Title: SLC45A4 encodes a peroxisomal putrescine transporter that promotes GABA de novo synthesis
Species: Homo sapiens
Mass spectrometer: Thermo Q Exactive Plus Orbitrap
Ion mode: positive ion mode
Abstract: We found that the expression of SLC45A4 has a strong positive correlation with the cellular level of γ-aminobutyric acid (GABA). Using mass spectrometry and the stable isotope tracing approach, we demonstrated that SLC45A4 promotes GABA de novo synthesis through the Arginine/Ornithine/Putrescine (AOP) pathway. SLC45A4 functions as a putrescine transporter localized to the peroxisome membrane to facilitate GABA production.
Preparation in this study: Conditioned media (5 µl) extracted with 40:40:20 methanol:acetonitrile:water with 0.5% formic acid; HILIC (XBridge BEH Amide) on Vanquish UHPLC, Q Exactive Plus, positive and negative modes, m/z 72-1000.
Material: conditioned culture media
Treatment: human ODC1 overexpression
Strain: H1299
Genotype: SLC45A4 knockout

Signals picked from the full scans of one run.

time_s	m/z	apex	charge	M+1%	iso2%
1007	328.212	7.0e4	-	-	-
1007	564.360	6.1e4	-	-	-
1007	255.207	4.9e4	-	-	-
1007	606.370	4.7e4	-	-	-
1007	284.186	4.6e4	-	-	-
1007	395.239	4.5e4	-	-	-
1007	266.160	4.3e4	-	-	-
1008	208.935	1.0e5	-	-	-
1008	227.212	5.9e4	-	-	-
1008	210.930	4.3e4	-	-	-
1008	107.071	1.1e5	-	-	-
1008	211.133	6.1e4	-	-	-
1008	162.113	4.7e4	-	-	-
1008	143.082	4.7e4	-	-	-
1008	247.034	4.5e4	-	-	-
1008	239.164	4.4e4	-	-	-
1008	226.165	4.4e4	-	-	-
1009	376.211	5.4e4	-	-	-
1009	168.066	4.2e4	-	-	-
1009	216.123	5.0e4	-	-	-
1009	159.113	4.7e4	-	-	-
1009	240.108	4.4e4	-	-	-
1009	216.160	4.4e4	-	-	-
1009	288.254	4.3e4	-	-	-
1009	473.302	4.3e4	-	-	-
1010	211.096	6.8e4	-	-	-
1010	176.092	4.9e4	-	-	-
1010	139.076	4.5e4	-	-	-
1010	256.264	5.4e4	-	-	-
1010	206.103	4.6e4	-	-	-
1010	407.263	4.6e4	-	-	-
1010	241.148	4.4e4	-	-	-
1010	186.149	4.4e4	-	-	-
1010	448.276	4.3e4	-	-	-
1010	123.056	2.0e5	-	-	-
1010	158.067	4.6e4	-	-	-
1010	213.149	4.5e4	-	-	-
1011	372.260	6.9e4	-	-	-
1011	217.118	6.5e4	-	-	-
1011	503.330	4.3e4	-	-	-
1012	133.086	1.9e5	-	-	-
1013	98.072	4.7e4	-	-	-
1013	280.175	5.5e4	-	-	-
1013	259.115	6.0e4	-	-	-
1013	228.159	4.6e4	-	-	-
1013	150.092	4.4e4	-	-	-
1013	114.055	4.3e4	-	-	-
1013	503.330	4.3e4	-	-	-
1014	272.259	5.2e4	-	-	-
1014	193.107	1.1e5	-	-	-
1014	182.082	4.5e4	-	-	-
1015	432.281	2.5e5	-	-	-
1015	200.989	5.8e4	-	-	-
1015	240.884	5.5e4	-	-	-
1015	230.917	4.7e4	-	-	-
1015	141.091	4.5e4	-	-	-
1015	252.189	5.2e4	-	-	-
1015	237.164	4.4e4	-	-	-
1016	451.288	5.8e4	-	-	-
1016	437.793	4.9e4	-	-	-
1017	172.133	8.8e4	-	-	-
1017	211.096	7.0e4	-	-	-
1017	183.113	4.9e4	-	-	-
1017	142.939	4.8e4	-	-	-
1017	278.212	4.3e4	-	-	-
1017	300.892	4.5e4	-	-	-
1017	231.084	4.2e4	-	-	-
1018	147.113	5.5e4	-	-	-
1018	473.301	4.4e4	-	-	-
1019	98.061	6.0e4	-	-	-
1019	150.092	4.5e4	-	-	-
1019	216.123	4.3e4	-	-	-
1019	107.967	4.7e4	-	-	-
1020	89.060	2.5e5	-	-	-
1020	125.032	7.3e4	-	-	-
1020	110.060	7.3e4	-	-	-
1020	281.159	4.9e4	-	-	-
1020	284.185	4.3e4	-	-	-
1020	255.120	4.4e4	-	-	-
1020	75.101	4.3e4	-	-	-
1020	178.022	1.9e5	-	-	-
1020	184.889	7.4e4	-	-	-
1020	278.212	4.6e4	-	-	-
1021	139.087	4.3e4	-	-	-
1022	158.922	5.2e4	-	-	-
1022	203.934	4.6e4	-	-	-
1022	392.265	4.5e4	-	-	-
1022	433.284	5.7e4	-	-	-
1022	186.149	4.4e4	-	-	-
1023	211.096	6.2e4	-	-	-
1023	316.197	2.1e5	-	-	-
1023	261.131	5.0e4	-	-	-
1023	105.043	4.4e4	-	-	-
1023	191.092	4.3e4	-	-	-
1023	283.175	1.8e5	-	-	-
1023	164.930	1.6e5	-	-	-
1023	201.124	4.3e4	-	-	-
1024	141.091	4.2e4	-	-	-
1025	87.067	4.6e4	-	-	-
1025	239.164	4.3e4	-	-	-
1026	189.073	2.4e5	-	-	-
1026	218.139	4.9e4	-	-	-
1026	99.081	4.6e4	-	-	-
1026	139.012	4.4e4	-	-	-
1026	226.165	4.3e4	-	-	-
1026	416.286	1.1e5	-	-	-
1026	473.302	4.9e4	-	-	-
1026	393.767	4.5e4	-	-	-
1026	173.129	5.0e4	-	-	-
1027	120.102	4.8e4	-	-	-
1027	241.148	4.7e4	-	-	-
1027	252.189	4.3e4	-	-	-
1027	407.262	4.3e4	-	-	-
1027	280.175	5.0e4	-	-	-
1028	481.317	7.3e4	-	-	-
1028	503.330	5.7e4	-	-	-
1028	150.092	4.5e4	-	-	-
1030	606.370	6.0e4	-	-	-
1030	296.171	4.3e4	-	-	-
1030	191.103	5.0e4	-	-	-
1030	446.260	4.6e4	-	-	-
1033	437.793	4.5e4	-	-	-
1034	448.276	4.7e4	-	-	-
1035	211.096	7.0e4	-	-	-
1035	255.120	5.0e4	-	-	-
1036	197.090	7.9e4	-	-	-
1036	246.170	4.3e4	-	-	-
1036	124.097	7.0e4	-	-	-
1036	451.289	5.5e4	-	-	-
1037	131.082	4.7e4	-	-	-
1037	476.307	1.4e5	-	-	-
1037	225.110	5.1e4	-	-	-
1037	194.139	4.4e4	-	-	-
1038	187.144	4.4e4	-	-	-
1039	197.128	4.4e4	-	-	-
1039	230.917	4.7e4	-	-	-
1039	152.100	1.9e5	-	-	-
1039	186.996	5.9e4	-	-	-
1039	206.078	4.7e4	-	-	-
1039	473.302	4.5e4	-	-	-
1040	376.211	4.4e4	-	-	-
1040	429.275	6.0e4	-	-	-
1041	166.052	6.1e4	-	-	-
1041	227.089	4.4e4	-	-	-
1041	281.159	4.4e4	-	-	-
1041	211.096	6.0e4	-	-	-
1042	112.040	4.4e4	-	-	-
1043	280.954	5.9e4	-	-	-
1043	407.262	4.8e4	-	-	-
1043	335.182	4.3e4	-	-	-
1043	239.164	4.2e4	-	-	-
1045	592.391	1.1e5	-	-	-
1045	195.114	7.5e4	-	-	-
1045	437.793	5.2e4	-	-	-
1045	368.254	4.3e4	-	-	-
1046	227.139	1.6e5	-	-	-
1046	459.806	5.0e4	-	-	-
1046	473.302	4.6e4	-	-	-
1046	126.066	4.5e4	-	-	-
1046	216.160	4.5e4	-	-	-
1046	99.081	4.3e4	-	-	-
1047	211.095	5.9e4	-	-	-
1047	237.164	4.4e4	-	-	-
1047	144.928	9.7e4	-	-	-
1047	503.330	5.4e4	-	-	-
1048	222.149	4.7e4	-	-	-
1049	388.342	4.3e4	-	-	-
1050	280.175	4.3e4	-	-	-
1050	187.144	4.5e4	-	-	-
1050	376.211	4.2e4	-	-	-
1051	138.030	4.3e4	-	-	-
1051	231.084	4.7e4	-	-	-
1052	437.793	5.3e4	-	-	-
1052	227.089	4.3e4	-	-	-
1052	201.073	5.2e4	-	-	-
1052	222.170	4.2e4	-	-	-
1054	407.262	5.3e4	-	-	-
1055	211.096	6.2e4	-	-	-
1055	75.101	4.4e4	-	-	-
1057	262.982	4.4e4	-	-	-
1057	241.050	4.4e4	-	-	-
1058	211.096	6.1e4	-	-	-
1058	183.062	4.5e4	-	-	-
1058	109.102	4.3e4	-	-	-
1059	459.304	9.9e4	-	-	-
1059	328.233	4.5e4	-	-	-
1059	116.090	9.2e4	-	-	-
1059	200.023	6.5e4	-	-	-
1060	261.131	4.7e4	-	-	-
1061	548.365	1.2e5	-	-	-
1061	724.469	5.5e4	-	-	-
1061	415.278	1.3e5	-	-	-
1061	222.006	6.2e4	-	-	-
1061	327.201	5.1e4	-	-	-
1061	246.170	4.4e4	-	-	-
1061	473.301	4.3e4	-	-	-
1061	429.275	4.5e4	-	-	-
1062	415.779	5.9e4	-	-	-
1062	212.128	4.7e4	-	-	-
1063	177.112	7.6e4	-	-	-
1063	150.113	5.1e4	-	-	-
1063	134.118	5.0e4	-	-	-
1064	460.312	1.3e5	-	-	-
1064	179.128	5.2e4	-	-	-
1064	237.164	4.6e4	-	-	-
1064	459.806	4.4e4	-	-	-
1065	249.073	4.7e4	-	-	-
1065	145.061	4.2e4	-	-	-
1065	272.171	2.2e5	-	-	-
1065	360.223	1.5e5	-	-	-
1065	355.233	8.7e4	-	-	-
1065	318.264	6.5e4	-	-	-
1065	400.254	4.4e4	-	-	-
1065	504.338	1.3e5	-	-	-
1065	257.179	1.1e5	-	-	-
1065	206.078	4.3e4	-	-	-
1066	282.191	8.4e4	-	-	-
1066	211.096	6.5e4	-	-	-
1066	350.327	5.5e4	-	-	-
1066	351.178	5.1e4	-	-	-
1066	280.175	4.7e4	-	-	-
1066	286.249	4.5e4	-	-	-
1066	127.087	1.2e5	-	-	-
1066	250.179	4.4e4	-	-	-
1066	394.353	4.4e4	-	-	-
1067	123.081	1.0e5	-	-	-
1067	184.133	6.8e4	-	-	-
1067	402.212	5.0e4	-	-	-
1067	194.139	4.3e4	-	-	-
1068	326.217	7.6e4	-	-	-
1068	185.129	7.4e4	-	-	-
1068	302.269	7.1e4	-	-	-
1068	278.212	6.0e4	-	-	-
1068	255.207	4.7e4	-	-	-
1068	304.285	1.3e5	-	-	-
1068	399.178	6.3e4	-	-	-
1068	438.379	4.9e4	-	-	-
1068	75.101	4.7e4	-	-	-
1068	380.255	4.3e4	-	-	-
1069	264.253	9.1e4	-	-	-
1069	211.097	8.4e4	-	-	-
1069	228.159	4.5e4	-	-	-
1069	311.206	1.7e5	-	-	-
1069	244.227	7.3e4	-	-	-
1069	159.113	5.8e4	-	-	-
1069	180.160	5.4e4	-	-	-
1069	301.141	5.0e4	-	-	-
1069	99.081	4.7e4	-	-	-
1069	327.201	4.6e4	-	-	-
1069	373.176	5.2e4	-	-	-
1069	306.300	4.5e4	-	-	-
1069	173.129	4.4e4	-	-	-
1070	228.150	7.0e4	-	-	-
1070	284.295	6.1e4	-	-	-
1070	230.917	4.3e4	-	-	-
1070	182.118	1.7e5	-	-	-
1070	233.079	1.1e5	-	-	-
1070	256.155	8.3e4	-	-	-
1070	227.212	7.1e4	-	-	-
1070	227.176	5.7e4	-	-	-
1070	388.211	4.7e4	-	-	-
1070	183.113	4.5e4	-	-	-
1070	395.239	4.4e4	-	-	-
1070	376.211	4.3e4	-	-	-
1070	180.102	1.0e5	-	-	-
1071	289.293	8.6e4	-	-	-
1071	239.164	5.8e4	-	-	-
1071	138.030	4.7e4	-	-	-
1071	109.102	4.7e4	-	-	-
1071	326.196	4.7e4	-	-	-
1071	141.066	4.3e4	-	-	-
1071	151.087	6.3e4	-	-	-
1072	163.133	2.0e5	-	-	-
1072	230.248	1.3e5	-	-	-
1072	169.127	1.0e5	-	-	-
1072	240.131	8.9e4	-	-	-
1072	247.227	8.7e4	-	-	-
1072	238.180	8.4e4	-	-	-
1072	414.270	7.1e4	-	-	-
1072	370.244	7.0e4	-	-	-
1072	276.196	5.6e4	-	-	-
1072	95.086	5.5e4	-	-	-
1072	366.140	5.4e4	-	-	-
1072	344.207	4.7e4	-	-	-
1072	294.207	1.4e5	-	-	-
1072	240.884	6.6e4	-	-	-
1072	214.180	5.6e4	-	-	-
1072	209.154	4.3e4	-	-	-
1072	437.793	4.3e4	-	-	-
1072	261.110	2.5e5	-	-	-
1072	272.259	5.5e4	-	-	-
1072	180.138	5.2e4	-	-	-
1072	246.170	4.7e4	-	-	-
1073	384.208	2.2e5	-	-	-
1073	406.280	1.4e5	-	-	-
1073	413.266	8.6e4	-	-	-
1073	209.139	5.5e4	-	-	-
1073	197.128	4.8e4	-	-	-
1073	429.369	4.4e4	-	-	-
1073	392.288	9.2e4	-	-	-
1073	182.139	4.3e4	-	-	-
1074	130.050	4.3e4	-	-	-
1074	389.346	1.5e5	-	-	-
1074	449.338	6.1e4	-	-	-
1074	188.092	5.0e4	-	-	-
1074	394.301	6.7e4	-	-	-
1075	150.092	5.7e4	-	-	-
1075	238.165	6.9e4	-	-	-
1075	154.086	4.2e4	-	-	-
1075	365.136	2.0e5	-	-	-
1075	416.374	9.4e4	-	-	-
1075	384.326	5.6e4	-	-	-
1075	162.091	5.3e4	-	-	-
1076	240.181	6.9e4	-	-	-
1076	203.934	6.1e4	-	-	-
1076	186.149	5.5e4	-	-	-
1076	130.123	4.5e4	-	-	-
1076	214.144	9.2e4	-	-	-
1077	196.133	5.3e4	-	-	-
1077	154.123	7.9e4	-	-	-
1078	139.075	4.3e4	-	-	-
1078	198.149	1.1e5	-	-	-
1078	477.369	8.8e4	-	-	-
1078	195.186	5.0e4	-	-	-
1079	420.319	1.6e5	-	-	-
1079	442.301	5.6e4	-	-	-
1079	344.207	4.5e4	-	-	-
1080	488.395	2.3e5	1	30	-
1080	441.298	1.7e5	-	-	-
1080	474.291	5.2e4	-	-	-
1080	481.317	4.7e4	-	-	-
1080	233.100	6.0e4	-	-	-
1080	201.073	4.5e4	-	-	-
1081	253.191	4.7e4	-	-	-
1081	210.930	4.2e4	-	-	-
1082	337.105	1.9e5	-	-	-
1082	174.149	6.3e4	-	-	-
1082	304.300	6.1e4	-	-	-
1082	107.967	5.0e4	-	-	-
1082	237.134	4.4e4	-	-	-
1083	214.984	1.4e5	-	-	-
1083	179.128	4.5e4	-	-	-
1084	469.329	6.4e4	-	-	-
1084	109.076	4.3e4	-	-	-
1084	425.363	5.2e4	-	-	-
1085	111.092	1.8e5	-	-	-
1085	156.138	1.7e5	-	-	-
1085	447.347	2.3e5	1	31	-
1085	284.331	5.1e4	-	-	-
1085	366.140	4.4e4	-	-	-
1085	244.264	1.7e5	-	-	-
1086	123.092	4.5e4	-	-	-
1086	182.139	4.5e4	-	-	-
1086	105.043	4.5e4	-	-	-
1089	216.979	6.1e4	-	-	-
1089	163.983	5.3e4	-	-	-
1091	202.180	2.0e5	-	-	-
1091	219.175	5.9e4	-	-	-
1091	214.253	5.2e4	-	-	-
1091	200.201	7.3e4	-	-	-
1093	299.110	1.3e5	-	-	-
1096	368.425	9.4e4	-	-	-
1096	197.968	5.2e4	-	-	-
1096	611.185	4.3e4	-	-	-
1097	610.185	7.9e4	-	-	-
1101	663.454	1.4e5	-	-	-
1101	721.507	1.8e5	1	51	-
1101	144.138	4.3e4	-	-	-
1102	664.457	6.8e4	-	-	-
1103	233.005	4.9e4	-	-	-
1104	684.203	1.6e5	1	64	47
1109	158.190	6.8e4	-	-	-
1109	257.190	5.5e4	-	-	-
1110	624.237	5.1e4	1	64	-
1117	758.222	1.8e5	1	70	56
1117	628.375	8.3e4	-	-	-
1117	649.466	6.2e4	-	-	-
1120	182.191	1.1e5	-	-	-
1120	700.254	8.7e4	1	48	-
1120	392.265	7.0e4	-	-	-
1123	698.255	1.8e5	1	65	-
1128	832.241	1.1e5	1	76	66
1128	204.102	5.4e4	-	-	-
1129	180.982	6.1e4	-	-	-
1132	284.295	7.3e4	-	-	-
1132	161.046	6.1e4	-	-	-
1134	326.196	4.9e4	-	-	-
1135	250.180	4.7e4	-	-	-
1135	191.164	4.9e4	-	-	-
1135	210.185	4.8e4	-	-	-
1138	199.073	1.1e5	-	-	-
1138	237.159	8.0e4	-	-	-
1139	243.064	9.4e4	-	-	-
1139	144.175	8.8e4	-	-	-
1139	368.064	6.0e4	-	-	-
1139	386.074	5.4e4	-	-	-
1139	266.079	4.7e4	-	-	-
1139	308.185	4.5e4	-	-	-
1139	164.107	4.4e4	-	-	-
1142	141.066	4.7e4	-	-	-
